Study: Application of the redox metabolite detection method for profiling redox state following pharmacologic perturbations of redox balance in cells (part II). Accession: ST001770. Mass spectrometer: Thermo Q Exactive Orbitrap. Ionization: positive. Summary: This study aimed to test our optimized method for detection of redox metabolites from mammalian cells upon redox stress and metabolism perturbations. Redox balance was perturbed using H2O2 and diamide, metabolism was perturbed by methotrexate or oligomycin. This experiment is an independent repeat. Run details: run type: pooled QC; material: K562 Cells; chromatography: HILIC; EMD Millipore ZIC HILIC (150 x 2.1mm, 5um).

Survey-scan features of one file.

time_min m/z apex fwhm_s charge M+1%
11.06 151.096 9.2e4 165 - -
11.06 853.115 9.0e4 11 - -
11.06 367.004 5.8e4 22 - -
11.06 257.151 5.3e4 11 - -
11.10 176.037 6.4e5 11 - -
11.10 567.061 4.5e5 13 1 19
11.10 194.084 4.4e5 141 - -
11.10 912.003 3.8e5 15 1 24
11.10 809.010 3.7e5 11 1 23
11.10 274.014 2.6e5 13 - -
11.10 184.066 2.4e5 9 - -
11.10 231.011 2.2e5 37 - -
11.10 97.028 2.2e5 17 - -
11.10 254.086 1.5e5 17 - -
11.10 274.971 1.3e5 13 - -
11.10 234.185 1.2e5 233 - -
11.10 139.123 1.2e5 239 - -
11.10 195.977 1.1e5 11 - -
11.10 307.032 1.1e5 13 - -
11.10 502.986 1.0e5 9 - -
11.10 448.363 9.9e4 28 - -
11.10 292.981 9.2e4 15 - -
11.10 178.950 8.8e4 13 - -
11.10 166.086 8.2e4 81 - -
11.10 612.119 8.1e4 9 - -
11.10 158.027 8.0e4 11 - -
11.10 120.055 7.5e4 109 - -
11.10 193.133 7.0e4 22 - -
11.10 172.133 6.2e4 20 - -
11.10 154.086 6.1e4 148 - -
11.10 933.981 5.9e4 9 - -
11.10 248.076 5.7e4 9 - -
11.10 177.113 5.6e4 13 - -
11.10 383.217 5.4e4 17 - -
11.10 360.149 5.4e4 9 - -
11.10 282.221 5.3e4 13 - -
11.10 129.066 5.2e4 83 - -
11.10 250.188 5.1e4 19 - -
11.10 152.128 4.9e4 17 - -
11.14 226.055 2.9e5 17 - -
11.14 426.991 2.7e5 17 - -
11.14 244.190 1.3e5 202 - -
11.14 319.113 1.2e5 13 - -
11.14 366.096 1.2e5 9 - -
11.14 304.050 1.1e5 17 - -
11.14 266.088 9.9e4 28 - -
11.14 366.115 8.2e4 15 - -
11.14 464.373 6.4e4 17 - -
11.14 319.160 5.9e4 11 - -
11.14 160.042 5.8e4 54 - -
11.14 332.330 5.7e4 13 - -
11.14 374.062 5.2e4 20 - -
11.14 284.098 5.2e4 11 - -
11.14 447.347 4.9e4 17 - -
11.14 211.169 4.6e4 15 - -
11.14 788.612 4.6e4 20 - -
11.17 191.066 5.1e5 15 - -
11.17 138.055 2.6e5 15 - -
11.17 611.024 2.5e5 15 - -
11.17 282.096 1.9e5 13 - -
11.17 313.111 6.9e4 9 - -
11.17 291.639 5.8e4 13 - -
11.17 649.941 5.3e4 9 - -
11.17 265.179 4.9e4 63 - -
11.21 303.047 9.9e5 17 - -
11.21 300.107 8.3e5 13 1 14
11.21 343.039 2.6e5 17 - -
11.21 538.083 2.4e5 15 - -
11.21 364.065 1.7e5 13 - -
11.21 551.967 1.1e5 35 - -
11.21 321.057 9.8e4 13 - -
11.21 252.992 8.9e4 9 - -
11.21 130.086 5.9e4 20 - -
11.24 188.175 8.7e5 70 - -
11.24 744.082 5.2e5 17 1 25
11.24 372.544 2.9e5 13 - -
11.24 306.094 2.8e5 15 - -
11.24 665.038 1.3e5 20 - -
11.24 237.196 1.1e5 235 - -
11.24 334.124 9.8e4 9 - -
11.24 172.060 9.3e4 13 - -
11.24 431.384 9.0e4 96 - -
11.24 253.102 7.6e4 52 - -
11.24 451.095 6.4e4 9 - -
11.24 278.202 6.1e4 111 - -
11.24 450.018 6.0e4 39 - -
11.24 167.106 6.0e4 9 - -
11.24 849.070 5.7e4 11 - -
11.24 166.107 5.5e4 13 - -
11.24 310.310 5.3e4 11 - -
11.24 159.149 5.1e4 17 - -
11.24 178.122 5.1e4 17 - -
11.28 333.057 2.5e5 20 - -
11.28 233.124 2.2e5 17 - -
11.28 228.195 1.7e5 254 - -
11.28 488.163 1.1e5 11 - -
11.28 298.992 6.3e4 11 - -
11.28 174.992 6.3e4 54 - -
11.28 74.060 5.9e4 52 - -
11.28 474.378 4.7e4 13 - -
